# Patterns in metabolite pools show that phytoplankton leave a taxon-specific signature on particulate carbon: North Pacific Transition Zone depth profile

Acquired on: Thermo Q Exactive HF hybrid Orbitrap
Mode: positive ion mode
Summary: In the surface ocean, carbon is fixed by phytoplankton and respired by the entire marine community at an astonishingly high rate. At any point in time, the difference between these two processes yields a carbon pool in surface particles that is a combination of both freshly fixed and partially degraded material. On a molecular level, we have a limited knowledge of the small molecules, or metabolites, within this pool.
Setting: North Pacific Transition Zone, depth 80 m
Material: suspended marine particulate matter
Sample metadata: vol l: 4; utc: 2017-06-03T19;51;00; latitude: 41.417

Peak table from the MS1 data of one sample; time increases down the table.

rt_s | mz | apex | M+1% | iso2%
375 | 256.263 | 3.5e4 | - | -
375 | 135.102 | 3.2e4 | - | -
377 | 93.045 | 4.0e4 | - | -
377 | 206.129 | 3.3e4 | - | -
378 | 432.238 | 3.6e4 | - | -
379 | 155.082 | 2.0e5 | - | -
379 | 240.142 | 9.0e4 | - | -
379 | 339.621 | 5.3e4 | - | -
379 | 222.149 | 4.9e4 | - | -
379 | 314.179 | 3.5e4 | - | -
382 | 145.097 | 5.7e4 | - | -
383 | 272.150 | 3.3e4 | - | -
383 | 210.124 | 3.3e4 | - | -
383 | 156.113 | 3.2e4 | - | -
383 | 122.547 | 3.2e4 | - | -
384 | 180.113 | 8.0e4 | - | -
384 | 90.055 | 3.2e4 | - | -
384 | 130.134 | 3.2e4 | - | -
385 | 208.108 | 4.2e4 | - | -
386 | 161.071 | 3.2e4 | - | -
386 | 218.103 | 3.1e4 | - | -
387 | 182.129 | 4.7e4 | - | -
387 | 165.077 | 4.6e4 | - | -
387 | 329.622 | 4.1e4 | - | -
387 | 73.077 | 4.1e4 | - | -
387 | 406.222 | 3.5e4 | - | -
388 | 314.908 | 3.7e4 | - | -
388 | 284.197 | 3.3e4 | - | -
389 | 362.067 | 4.0e4 | - | -
389 | 111.075 | 3.4e4 | - | -
390 | 210.160 | 1.4e5 | - | -
390 | 138.049 | 5.9e4 | - | -
390 | 196.144 | 5.2e4 | - | -
390 | 226.108 | 3.9e4 | - | -
390 | 191.129 | 3.9e4 | - | -
390 | 447.161 | 3.8e4 | - | -
390 | 165.139 | 3.8e4 | - | -
390 | 284.295 | 3.3e4 | - | -
390 | 154.072 | 3.1e4 | - | -
391 | 150.077 | 1.2e5 | - | -
391 | 232.118 | 1.0e5 | - | -
391 | 316.285 | 5.0e4 | - | -
391 | 256.263 | 4.1e4 | - | -
391 | 136.076 | 3.8e4 | - | -
391 | 336.147 | 3.2e4 | - | -
391 | 159.113 | 3.1e4 | - | -
392 | 162.103 | 7.3e4 | - | -
392 | 380.173 | 6.9e4 | - | -
392 | 225.123 | 4.0e4 | - | -
392 | 176.093 | 3.6e4 | - | -
392 | 243.134 | 3.2e4 | - | -
393 | 218.129 | 4.3e4 | - | -
393 | 95.086 | 3.5e4 | - | -
393 | 120.066 | 3.4e4 | - | -
393 | 551.209 | 3.3e4 | - | -
394 | 126.074 | 6.9e4 | - | -
394 | 181.097 | 5.8e4 | - | -
394 | 226.180 | 5.2e4 | - | -
394 | 138.091 | 4.4e4 | - | -
394 | 97.065 | 3.4e4 | - | -
394 | 166.109 | 3.1e4 | - | -
395 | 261.160 | 5.3e4 | - | -
395 | 414.260 | 3.6e4 | - | -
395 | 64.065 | 3.3e4 | - | -
395 | 91.095 | 4.3e4 | - | -
396 | 126.055 | 3.5e4 | - | -
396 | 867.340 | 3.2e4 | - | -
397 | 439.185 | 7.5e4 | - | -
397 | 259.255 | 4.6e4 | - | -
397 | 467.134 | 3.8e4 | - | -
397 | 166.117 | 3.5e4 | - | -
398 | 228.098 | 1.8e5 | - | -
398 | 113.054 | 6.1e4 | - | -
398 | 204.124 | 4.5e4 | - | -
398 | 174.103 | 3.9e4 | - | -
398 | 200.128 | 3.8e4 | - | -
398 | 115.050 | 3.7e4 | - | -
399 | 100.059 | 5.9e4 | - | -
399 | 406.222 | 3.7e4 | - | -
400 | 108.056 | 5.1e4 | - | -
400 | 330.264 | 4.6e4 | - | -
400 | 238.118 | 4.0e4 | - | -
400 | 156.138 | 3.3e4 | - | -
401 | 230.103 | 3.8e4 | - | -
402 | 124.112 | 4.8e4 | - | -
402 | 331.202 | 3.7e4 | - | -
402 | 432.238 | 3.6e4 | - | -
402 | 396.169 | 3.5e4 | - | -
402 | 284.197 | 3.3e4 | - | -
403 | 329.280 | 6.8e4 | - | -
403 | 179.054 | 5.0e4 | - | -
403 | 136.022 | 4.7e4 | - | -
403 | 64.065 | 4.0e4 | - | -
403 | 176.118 | 3.9e4 | - | -
403 | 168.088 | 3.6e4 | - | -
403 | 193.144 | 3.4e4 | - | -
404 | 198.099 | 9.0e4 | - | -
404 | 122.547 | 4.0e4 | - | -
404 | 100.051 | 3.4e4 | - | -
405 | 236.073 | 6.3e4 | - | -
405 | 195.123 | 6.1e4 | - | -
405 | 154.086 | 4.5e4 | - | -
405 | 225.123 | 3.8e4 | - | -
405 | 230.059 | 3.4e4 | - | -
405 | 340.165 | 3.2e4 | - | -
405 | 238.107 | 1.8e5 | - | -
405 | 434.168 | 1.5e5 | - | -
405 | 245.150 | 3.7e4 | - | -
406 | 102.034 | 3.9e4 | - | -
406 | 76.041 | 3.9e4 | - | -
407 | 225.207 | 2.2e5 | 17 | -
407 | 76.111 | 5.3e4 | - | -
407 | 713.026 | 4.0e4 | - | -
407 | 211.108 | 3.6e4 | - | -
407 | 165.139 | 3.3e4 | - | -
408 | 255.091 | 1.7e5 | - | -
408 | 78.081 | 1.3e5 | - | -
408 | 168.150 | 1.1e5 | - | -
408 | 207.170 | 5.7e4 | - | -
408 | 294.968 | 3.3e4 | - | -
409 | 267.957 | 1.2e5 | - | -
409 | 193.002 | 5.0e4 | - | -
409 | 492.055 | 4.5e4 | - | -
409 | 658.250 | 4.4e4 | - | -
409 | 76.027 | 4.3e4 | - | -
410 | 550.709 | 9.1e4 | - | -
410 | 181.022 | 8.1e4 | - | -
410 | 422.184 | 7.0e4 | - | -
410 | 330.264 | 4.1e4 | - | -
411 | 227.503 | 4.7e4 | - | -
411 | 183.113 | 4.4e4 | - | -
411 | 294.097 | 4.0e4 | - | -
412 | 326.056 | 2.5e5 | - | -
412 | 431.003 | 9.4e4 | - | -
412 | 109.102 | 5.6e4 | - | -
412 | 329.622 | 5.2e4 | - | -
412 | 167.068 | 4.8e4 | - | -
412 | 184.108 | 4.3e4 | - | -
412 | 331.201 | 3.3e4 | - | -
412 | 120.091 | 3.2e4 | - | -
413 | 184.064 | 2.4e5 | - | -
413 | 429.005 | 2.4e5 | - | -
413 | 127.073 | 1.5e5 | - | -
413 | 269.955 | 1.2e5 | - | -
413 | 117.102 | 1.0e5 | - | -
413 | 206.035 | 8.3e4 | - | -
413 | 517.937 | 6.1e4 | - | -
413 | 362.067 | 4.1e4 | - | -
414 | 490.058 | 1.2e5 | - | -
414 | 463.046 | 7.6e4 | - | -
414 | 104.107 | 4.5e4 | - | -
414 | 387.978 | 4.2e4 | - | -
414 | 465.045 | 4.0e4 | - | -
414 | 283.165 | 3.5e4 | - | -
414 | 713.027 | 3.4e4 | - | -
414 | 77.073 | 2.2e5 | - | -
414 | 179.024 | 1.6e5 | - | -
414 | 193.155 | 7.5e4 | - | -
414 | 172.097 | 4.6e4 | - | -
414 | 76.028 | 3.9e4 | - | -
414 | 240.123 | 3.7e4 | - | -
414 | 239.149 | 3.3e4 | - | -
414 | 472.895 | 3.2e4 | - | -
415 | 167.082 | 7.3e4 | - | -
415 | 519.935 | 5.4e4 | - | -
415 | 122.097 | 5.0e4 | - | -
415 | 193.002 | 3.7e4 | - | -
415 | 115.095 | 3.3e4 | - | -
416 | 316.285 | 3.7e4 | - | -
417 | 339.621 | 5.2e4 | - | -
418 | 209.128 | 3.3e4 | - | -
419 | 163.133 | 4.0e4 | - | -
421 | 323.138 | 8.3e4 | - | -
421 | 113.048 | 3.9e4 | - | -
421 | 286.148 | 3.7e4 | - | -
421 | 152.118 | 3.5e4 | - | -
423 | 113.054 | 1.3e5 | - | -
423 | 158.154 | 4.6e4 | - | -
423 | 183.160 | 4.2e4 | - | -
423 | 438.179 | 3.1e4 | - | -
423 | 151.035 | 8.8e4 | - | -
423 | 158.101 | 6.4e4 | - | -
423 | 291.069 | 4.2e4 | - | -
423 | 211.108 | 3.6e4 | - | -
423 | 172.110 | 3.2e4 | - | -
424 | 313.143 | 5.4e4 | - | -
424 | 243.593 | 5.4e4 | - | -
424 | 154.072 | 4.6e4 | - | -
424 | 112.059 | 3.8e4 | - | -
425 | 244.111 | 1.2e5 | - | -
425 | 446.153 | 4.2e4 | - | -
425 | 136.022 | 4.1e4 | - | -
425 | 284.295 | 3.9e4 | - | -
426 | 134.071 | 7.3e4 | - | -
426 | 192.062 | 4.7e4 | - | -
426 | 182.129 | 4.5e4 | - | -
426 | 182.033 | 4.3e4 | - | -
426 | 149.060 | 4.2e4 | - | -
426 | 126.086 | 3.8e4 | - | -
426 | 107.049 | 3.7e4 | - | -
426 | 147.977 | 3.6e4 | - | -
426 | 200.103 | 3.6e4 | - | -
426 | 467.134 | 3.5e4 | - | -
426 | 126.055 | 3.4e4 | - | -
426 | 432.238 | 3.3e4 | - | -
426 | 288.144 | 3.3e4 | - | -
426 | 230.103 | 3.2e4 | - | -
426 | 60.064 | 3.2e4 | - | -
426 | 183.113 | 3.2e4 | - | -
427 | 162.112 | 1.1e5 | - | -
427 | 211.144 | 6.0e4 | - | -
427 | 164.093 | 5.8e4 | - | -
427 | 279.159 | 4.4e4 | - | -
427 | 128.107 | 3.9e4 | - | -
427 | 150.091 | 3.9e4 | - | -
427 | 115.087 | 3.8e4 | - | -
427 | 208.108 | 3.7e4 | - | -
427 | 193.144 | 3.7e4 | - | -
427 | 316.284 | 3.7e4 | - | -
427 | 218.128 | 3.5e4 | - | -
427 | 112.062 | 3.4e4 | - | -
427 | 178.986 | 3.1e4 | - | -
428 | 128.082 | 2.4e5 | - | -
428 | 187.004 | 5.8e4 | - | -
428 | 146.081 | 3.4e4 | - | -
428 | 85.051 | 3.2e4 | - | -
429 | 132.077 | 3.9e4 | - | -
429 | 207.072 | 3.5e4 | - | -
430 | 114.055 | 5.0e4 | - | -
430 | 216.124 | 4.2e4 | - | -
430 | 111.075 | 3.7e4 | - | -
430 | 340.165 | 3.2e4 | - | -
431 | 116.119 | 1.4e5 | - | -
431 | 170.092 | 5.7e4 | - | -
431 | 142.123 | 4.7e4 | - | -
431 | 249.185 | 3.2e4 | - | -
432 | 158.081 | 5.4e4 | - | -
433 | 96.058 | 8.4e4 | - | -
433 | 212.895 | 5.4e4 | - | -
433 | 294.096 | 5.0e4 | - | -
433 | 148.039 | 4.0e4 | - | -
433 | 113.035 | 3.8e4 | - | -
433 | 117.102 | 3.7e4 | - | -
433 | 131.162 | 4.2e4 | - | -
434 | 94.546 | 1.5e5 | - | -
434 | 115.557 | 6.0e4 | - | -
434 | 133.032 | 4.9e4 | - | -
434 | 176.093 | 4.1e4 | - | -
434 | 256.263 | 3.2e4 | - | -
435 | 107.072 | 1.1e5 | - | -
435 | 132.138 | 4.4e4 | - | -
435 | 336.326 | 4.0e4 | - | -
435 | 161.096 | 3.9e4 | - | -
436 | 156.077 | 1.8e5 | - | -
436 | 356.279 | 4.8e4 | - | -
436 | 187.999 | 4.7e4 | - | -
436 | 136.076 | 4.3e4 | - | -
436 | 147.055 | 3.4e4 | - | -
437 | 150.058 | 2.2e5 | 16 | -
437 | 227.139 | 9.8e4 | - | -
437 | 354.051 | 7.5e4 | - | -
437 | 113.084 | 7.5e4 | - | -
437 | 332.186 | 6.7e4 | - | -
437 | 578.274 | 6.4e4 | - | -
437 | 130.123 | 6.2e4 | - | -
437 | 134.118 | 6.1e4 | - | -
437 | 399.911 | 6.1e4 | - | -
437 | 172.109 | 5.6e4 | - | -
437 | 281.888 | 3.5e4 | - | -
437 | 254.150 | 3.4e4 | - | -
437 | 410.184 | 3.2e4 | - | -
438 | 125.090 | 1.5e5 | - | -
438 | 425.178 | 9.0e4 | - | -
438 | 539.711 | 6.4e4 | - | -
438 | 214.127 | 6.1e4 | - | -
438 | 447.161 | 5.5e4 | - | -
438 | 283.165 | 4.9e4 | - | -
438 | 353.353 | 3.7e4 | - | -
439 | 456.884 | 8.5e4 | - | -
439 | 227.499 | 6.6e4 | - | -
439 | 156.102 | 5.6e4 | - | -
439 | 169.108 | 4.9e4 | - | -
439 | 438.179 | 3.9e4 | - | -
440 | 301.176 | 5.1e4 | - | -
440 | 238.914 | 5.1e4 | - | -
441 | 189.123 | 1.5e5 | - | -
441 | 192.123 | 1.2e5 | - | -
441 | 168.077 | 1.1e5 | - | -
441 | 117.993 | 9.4e4 | - | -
441 | 434.669 | 8.1e4 | - | -
441 | 140.118 | 8.0e4 | - | -
441 | 143.048 | 7.8e4 | - | -
441 | 421.200 | 7.6e4 | - | -
441 | 302.139 | 5.9e4 | - | -
441 | 167.068 | 5.8e4 | - | -
441 | 299.160 | 5.6e4 | - | -
441 | 244.263 | 5.1e4 | - | -
441 | 204.113 | 4.7e4 | - | -
441 | 200.103 | 3.8e4 | - | -
441 | 200.128 | 3.3e4 | - | -
441 | 396.036 | 3.2e4 | - | -
441 | 315.158 | 1.2e5 | - | -
441 | 127.070 | 1.1e5 | - | -
441 | 130.050 | 7.3e4 | - | -
441 | 329.622 | 6.3e4 | - | -
441 | 249.123 | 5.8e4 | - | -
441 | 315.043 | 5.7e4 | - | -
441 | 64.065 | 5.2e4 | - | -
441 | 93.045 | 4.7e4 | - | -
441 | 199.181 | 4.7e4 | - | -
441 | 111.075 | 3.6e4 | - | -
442 | 250.051 | 1.7e5 | - | -
442 | 118.018 | 1.4e5 | - | -
442 | 173.128 | 7.1e4 | - | -
442 | 467.134 | 5.7e4 | - | -
442 | 397.912 | 5.5e4 | - | -
442 | 171.084 | 4.9e4 | - | -
442 | 71.061 | 4.9e4 | - | -
442 | 92.071 | 3.5e4 | - | -
443 | 166.071 | 5.7e4 | - | -
444 | 446.168 | 1.2e5 | - | -
444 | 102.055 | 1.1e5 | - | -
444 | 117.967 | 8.8e4 | - | -
444 | 329.174 | 7.3e4 | - | -
445 | 170.129 | 5.7e4 | - | -
446 | 424.186 | 1.8e5 | - | -
446 | 94.546 | 1.7e5 | - | -
446 | 114.055 | 6.3e4 | - | -
447 | 444.867 | 2.5e5 | - | -
447 | 103.087 | 1.8e5 | - | -
447 | 126.078 | 1.3e5 | - | -
447 | 176.139 | 1.2e5 | - | -
447 | 198.124 | 1.1e5 | - | -
447 | 87.092 | 1.1e5 | - | -
447 | 227.503 | 1.0e5 | - | -
447 | 199.093 | 9.8e4 | - | -
447 | 88.051 | 8.1e4 | - | -
447 | 85.040 | 7.9e4 | - | -
447 | 194.129 | 6.3e4 | - | -
447 | 211.300 | 6.3e4 | - | -
447 | 234.912 | 6.2e4 | - | -
447 | 326.925 | 3.4e4 | - | -
448 | 172.097 | 1.1e5 | - | -
448 | 295.117 | 1.1e5 | - | -
448 | 152.047 | 8.4e4 | - | -
448 | 461.139 | 7.1e4 | - | -
448 | 309.967 | 5.5e4 | - | -
449 | 326.844 | 2.4e5 | - | -
449 | 235.165 | 1.7e5 | - | -
449 | 127.062 | 1.3e5 | - | -
449 | 323.175 | 1.1e5 | - | -
449 | 142.069 | 1.0e5 | - | -
449 | 140.068 | 9.1e4 | - | -
449 | 227.499 | 8.0e4 | - | -
449 | 91.030 | 6.6e4 | - | -
449 | 229.118 | 6.5e4 | - | -
449 | 256.300 | 6.4e4 | - | -
449 | 297.160 | 5.8e4 | - | -
449 | 399.911 | 5.7e4 | - | -
449 | 110.080 | 5.4e4 | - | -
449 | 170.100 | 5.3e4 | - | -
450 | 118.020 | 1.9e5 | - | -
450 | 166.083 | 8.8e4 | - | -
450 | 118.205 | 8.5e4 | - | -
450 | 329.125 | 8.1e4 | - | -
450 | 124.112 | 7.2e4 | - | -
450 | 288.192 | 6.5e4 | - | -
450 | 236.910 | 6.1e4 | - | -
450 | 385.197 | 5.9e4 | - | -
450 | 63.058 | 5.0e4 | - | -
450 | 398.994 | 4.2e4 | - | -
450 | 118.181 | 1.8e5 | - | -
450 | 657.254 | 1.0e5 | 45 | -
450 | 187.108 | 9.9e4 | - | -
450 | 163.075 | 5.6e4 | - | -
450 | 212.895 | 5.5e4 | - | -
450 | 215.103 | 5.4e4 | - | -
450 | 539.711 | 5.3e4 | - | -
450 | 147.977 | 4.4e4 | - | -
451 | 121.094 | 1.0e5 | - | -
451 | 275.143 | 6.8e4 | - | -
451 | 107.061 | 6.8e4 | - | -
451 | 356.938 | 4.7e4 | - | -
451 | 82.066 | 4.1e4 | - | -
452 | 328.624 | 1.8e5 | - | -
452 | 187.127 | 1.7e5 | - | -
452 | 96.058 | 8.6e4 | - | -
452 | 435.167 | 8.3e4 | - | -
452 | 182.129 | 6.8e4 | - | -
452 | 133.072 | 6.5e4 | - | -
452 | 446.865 | 6.0e4 | - | -
452 | 155.073 | 5.1e4 | - | -
452 | 332.185 | 4.9e4 | - | -
452 | 176.082 | 4.8e4 | - | -
452 | 98.097 | 3.3e4 | - | -
453 | 141.031 | 1.0e5 | - | -
453 | 268.104 | 6.9e4 | - | -
453 | 446.153 | 6.6e4 | - | -
453 | 178.097 | 6.5e4 | - | -
453 | 142.123 | 5.7e4 | - | -
